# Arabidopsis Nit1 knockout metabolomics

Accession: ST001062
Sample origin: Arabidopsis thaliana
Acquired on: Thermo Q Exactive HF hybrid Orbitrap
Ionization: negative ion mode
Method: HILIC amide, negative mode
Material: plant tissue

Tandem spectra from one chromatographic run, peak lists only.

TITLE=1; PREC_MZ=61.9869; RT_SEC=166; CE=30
{61.9870, 100}
//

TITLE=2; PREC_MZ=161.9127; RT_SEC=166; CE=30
{61.9871, 8}; {115.9196, 100}; {161.9128, 30}
//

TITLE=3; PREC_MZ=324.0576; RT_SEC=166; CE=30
{61.9870, 100}; {175.0242, 6}
//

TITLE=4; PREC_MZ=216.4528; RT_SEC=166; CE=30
{79.0512, 19}; {95.9127, 24}; {111.0073, 25}; {119.0778, 22};
{124.8895, 73}; {188.8939, 100}
//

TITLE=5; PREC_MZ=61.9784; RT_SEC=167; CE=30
{61.9870, 100}
//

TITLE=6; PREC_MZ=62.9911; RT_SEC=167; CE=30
{62.9841, 100}; {62.9910, 31}
//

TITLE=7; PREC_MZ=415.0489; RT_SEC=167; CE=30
{61.9871, 11}; {115.0027, 15}; {175.0241, 100}
//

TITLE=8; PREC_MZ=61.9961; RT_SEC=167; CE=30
{61.9870, 100}
//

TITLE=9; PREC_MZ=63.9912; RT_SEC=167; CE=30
{63.9913, 100}
//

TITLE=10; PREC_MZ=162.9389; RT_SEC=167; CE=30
{61.9870, 100}; {116.9197, 13}
//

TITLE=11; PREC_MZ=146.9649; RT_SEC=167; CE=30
{61.9870, 100}
//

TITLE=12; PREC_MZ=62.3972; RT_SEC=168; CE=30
{61.9870, 100}
//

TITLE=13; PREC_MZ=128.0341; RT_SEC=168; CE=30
{65.7929, 2}; {77.8264, 2}; {88.1134, 2}; {120.2213, 2};
{122.7724, 2}; {128.0342, 100}
//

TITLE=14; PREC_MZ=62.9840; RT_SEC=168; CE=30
{62.9841, 100}; {62.9910, 30}
//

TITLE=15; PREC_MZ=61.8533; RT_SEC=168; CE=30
{61.9870, 100}
//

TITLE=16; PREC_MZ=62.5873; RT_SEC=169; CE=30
{61.9869, 100}; {62.9839, 2}; {62.9911, 1}
//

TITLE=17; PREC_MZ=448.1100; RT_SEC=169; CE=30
{61.9870, 100}
//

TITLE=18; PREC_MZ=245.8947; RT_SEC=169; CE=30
{61.9870, 100}; {199.9012, 43}; {245.8948, 47}
//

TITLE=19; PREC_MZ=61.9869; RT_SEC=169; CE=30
{61.9870, 100}
//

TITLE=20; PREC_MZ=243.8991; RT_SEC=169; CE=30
{61.9870, 100}; {197.9059, 44}; {243.8993, 38}
//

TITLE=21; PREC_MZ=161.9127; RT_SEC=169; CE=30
{61.9870, 7}; {115.9196, 100}; {161.9128, 29}
//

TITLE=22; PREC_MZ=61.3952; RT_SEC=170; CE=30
{61.3954, 100}; {61.5783, 26}; {61.7235, 11}; {61.8527, 68}
//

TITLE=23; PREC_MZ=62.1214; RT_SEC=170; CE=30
{61.9870, 100}
//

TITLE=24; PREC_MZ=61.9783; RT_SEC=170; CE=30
{61.9870, 100}
//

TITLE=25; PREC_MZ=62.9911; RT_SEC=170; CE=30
{62.9841, 100}; {62.9908, 29}
//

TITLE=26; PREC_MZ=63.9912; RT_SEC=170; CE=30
{63.9913, 100}
//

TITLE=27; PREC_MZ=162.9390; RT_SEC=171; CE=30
{61.9870, 100}; {116.9197, 10}
//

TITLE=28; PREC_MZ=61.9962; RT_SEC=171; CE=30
{61.9870, 100}
//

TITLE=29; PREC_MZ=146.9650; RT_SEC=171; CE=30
{61.9870, 100}
//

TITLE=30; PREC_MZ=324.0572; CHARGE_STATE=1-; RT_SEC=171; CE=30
{61.9870, 100}; {175.0239, 7}
//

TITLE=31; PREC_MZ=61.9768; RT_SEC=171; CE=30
{61.9870, 100}
//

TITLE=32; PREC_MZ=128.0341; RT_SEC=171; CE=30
{54.7408, 2}; {56.7859, 1}; {74.5215, 1}; {80.4158, 1};
{82.0288, 2}; {84.2239, 2}; {128.0343, 100}
//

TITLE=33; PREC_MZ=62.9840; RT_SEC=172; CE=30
{62.9841, 100}; {62.9910, 30}
//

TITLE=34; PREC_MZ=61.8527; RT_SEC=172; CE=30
{61.9870, 100}
//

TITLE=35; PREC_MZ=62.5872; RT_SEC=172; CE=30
{61.9869, 100}; {62.9839, 3}; {62.9910, 1}
//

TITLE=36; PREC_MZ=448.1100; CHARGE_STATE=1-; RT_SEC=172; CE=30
{61.9870, 100}
//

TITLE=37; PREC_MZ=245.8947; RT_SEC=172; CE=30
{61.9870, 100}; {199.9012, 38}; {245.8947, 41}
//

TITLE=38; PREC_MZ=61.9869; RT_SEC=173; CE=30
{61.9870, 100}
//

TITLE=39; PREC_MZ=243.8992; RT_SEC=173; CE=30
{61.9870, 100}; {197.9060, 43}; {243.8994, 38}
//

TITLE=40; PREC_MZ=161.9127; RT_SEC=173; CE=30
{61.9870, 6}; {115.9196, 100}; {161.9128, 27}
//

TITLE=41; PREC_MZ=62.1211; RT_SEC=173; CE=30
{61.9870, 100}
//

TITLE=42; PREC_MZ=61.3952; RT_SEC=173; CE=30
{61.3929, 18}; {61.3968, 30}; {61.5801, 19}; {61.8530, 100}
//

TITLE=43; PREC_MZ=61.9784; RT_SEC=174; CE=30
{61.9870, 100}
//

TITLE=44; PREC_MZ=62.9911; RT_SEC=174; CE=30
{62.9841, 100}; {62.9909, 30}
//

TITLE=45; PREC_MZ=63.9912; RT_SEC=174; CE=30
{63.9913, 100}
//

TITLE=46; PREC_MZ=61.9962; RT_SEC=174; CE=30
{61.9870, 100}
//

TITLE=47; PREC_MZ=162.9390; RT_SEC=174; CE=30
{61.9870, 100}; {116.9197, 9}
//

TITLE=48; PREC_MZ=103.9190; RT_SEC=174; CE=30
{103.9191, 100}
//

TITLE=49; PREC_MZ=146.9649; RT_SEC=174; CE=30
{61.9870, 100}
//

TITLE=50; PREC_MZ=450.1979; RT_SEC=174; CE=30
{61.9870, 100}; {63.9913, 13}
//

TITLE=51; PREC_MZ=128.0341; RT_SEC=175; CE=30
{82.0287, 2}; {128.0342, 100}
//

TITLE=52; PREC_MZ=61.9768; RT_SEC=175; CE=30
{61.9870, 100}
//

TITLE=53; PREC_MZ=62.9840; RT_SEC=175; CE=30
{62.9841, 100}; {62.9910, 31}
//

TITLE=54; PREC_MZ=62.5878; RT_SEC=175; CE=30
{61.9869, 100}; {62.9839, 3}; {62.9910, 1}
//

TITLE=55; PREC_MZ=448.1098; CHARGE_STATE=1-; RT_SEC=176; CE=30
{61.9870, 100}
//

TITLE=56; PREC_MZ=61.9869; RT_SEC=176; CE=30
{61.9870, 100}
//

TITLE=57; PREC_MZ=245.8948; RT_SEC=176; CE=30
{61.9870, 100}; {199.9013, 42}; {245.8948, 40}
//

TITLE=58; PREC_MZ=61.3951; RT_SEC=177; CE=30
{61.3934, 57}; {61.3975, 28}; {61.8528, 100}
//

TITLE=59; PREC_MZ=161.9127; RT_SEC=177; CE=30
{61.9870, 7}; {115.9195, 100}; {161.9127, 31}
//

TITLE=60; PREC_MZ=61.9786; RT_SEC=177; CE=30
{61.9870, 100}
//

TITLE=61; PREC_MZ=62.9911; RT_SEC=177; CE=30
{62.9841, 100}; {62.9909, 30}
//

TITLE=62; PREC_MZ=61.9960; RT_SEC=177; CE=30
{61.9870, 100}
//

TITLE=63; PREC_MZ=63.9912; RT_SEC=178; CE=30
{63.9913, 100}
//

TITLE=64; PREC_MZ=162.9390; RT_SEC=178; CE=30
{61.9870, 100}; {116.9197, 9}
//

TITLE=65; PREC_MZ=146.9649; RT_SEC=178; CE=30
{61.9870, 100}
//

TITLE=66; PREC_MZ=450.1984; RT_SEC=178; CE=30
{61.9870, 100}; {63.9913, 10}
//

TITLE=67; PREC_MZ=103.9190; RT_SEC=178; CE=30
{103.9190, 100}
//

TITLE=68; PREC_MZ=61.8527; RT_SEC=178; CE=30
{61.9870, 100}
//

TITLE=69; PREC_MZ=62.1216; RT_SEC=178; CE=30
{61.9870, 100}
//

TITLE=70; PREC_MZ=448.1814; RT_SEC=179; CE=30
{61.9870, 100}
//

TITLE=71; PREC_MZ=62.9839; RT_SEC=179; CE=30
{62.9841, 100}; {62.9910, 30}
//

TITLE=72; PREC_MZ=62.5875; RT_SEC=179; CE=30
{61.9869, 100}; {62.9839, 3}; {62.9910, 1}
//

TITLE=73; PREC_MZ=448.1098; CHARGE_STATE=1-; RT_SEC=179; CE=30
{61.9870, 100}
//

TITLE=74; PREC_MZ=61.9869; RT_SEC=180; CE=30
{61.9870, 100}
//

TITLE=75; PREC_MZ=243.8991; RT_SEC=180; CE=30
{61.9870, 100}; {197.9059, 45}; {243.8993, 50}
//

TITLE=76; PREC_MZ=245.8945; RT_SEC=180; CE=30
{61.9870, 100}; {199.9012, 39}; {245.8947, 37}
//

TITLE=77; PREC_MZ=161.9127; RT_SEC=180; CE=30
{61.9870, 6}; {115.9195, 100}; {161.9127, 32}
//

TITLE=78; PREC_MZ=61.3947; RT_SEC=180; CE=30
{61.3951, 100}; {61.5783, 26}; {61.8536, 58}
//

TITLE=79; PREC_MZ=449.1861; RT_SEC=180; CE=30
{61.9870, 100}
//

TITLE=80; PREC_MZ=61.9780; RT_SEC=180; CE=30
{61.9870, 100}
//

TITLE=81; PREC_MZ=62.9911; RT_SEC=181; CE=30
{62.9841, 100}; {62.9909, 30}
//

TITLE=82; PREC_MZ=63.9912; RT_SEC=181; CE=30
{63.9913, 100}
//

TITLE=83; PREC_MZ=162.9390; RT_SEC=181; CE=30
{61.9870, 100}; {116.9197, 9}
//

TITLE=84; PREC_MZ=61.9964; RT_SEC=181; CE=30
{61.9870, 100}
//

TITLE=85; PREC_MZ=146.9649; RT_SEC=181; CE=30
{61.9870, 100}
//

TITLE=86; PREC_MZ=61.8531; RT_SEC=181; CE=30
{61.9870, 100}
//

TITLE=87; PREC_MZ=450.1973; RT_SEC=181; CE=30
{61.9870, 100}; {63.9913, 9}
//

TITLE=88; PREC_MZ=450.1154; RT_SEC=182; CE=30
{61.9870, 100}; {63.9913, 9}
//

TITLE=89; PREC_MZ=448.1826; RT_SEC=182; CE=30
{61.9870, 100}
//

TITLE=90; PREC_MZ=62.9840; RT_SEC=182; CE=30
{62.9841, 100}; {62.9910, 32}
//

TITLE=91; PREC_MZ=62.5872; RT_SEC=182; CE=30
{61.9869, 100}; {62.9839, 3}; {62.9909, 1}
//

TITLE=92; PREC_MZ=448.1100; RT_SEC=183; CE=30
{61.9870, 100}
//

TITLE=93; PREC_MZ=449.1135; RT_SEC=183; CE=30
{61.9870, 100}
//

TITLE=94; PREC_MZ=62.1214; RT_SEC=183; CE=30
{61.9870, 100}
//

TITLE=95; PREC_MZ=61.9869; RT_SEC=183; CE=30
{61.9870, 100}
//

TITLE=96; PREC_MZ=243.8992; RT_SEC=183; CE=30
{61.9870, 100}; {197.9059, 43}; {243.8993, 44}
//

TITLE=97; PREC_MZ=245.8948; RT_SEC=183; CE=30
{61.9870, 100}; {199.9012, 40}; {245.8948, 39}
//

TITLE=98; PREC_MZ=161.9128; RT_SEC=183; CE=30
{61.9870, 5}; {115.9196, 100}; {161.9128, 29}
//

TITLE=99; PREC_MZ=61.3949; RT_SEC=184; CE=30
{61.3952, 100}; {61.5799, 27}; {61.8534, 44}
//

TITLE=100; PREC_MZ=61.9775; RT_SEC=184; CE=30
{61.9870, 100}
//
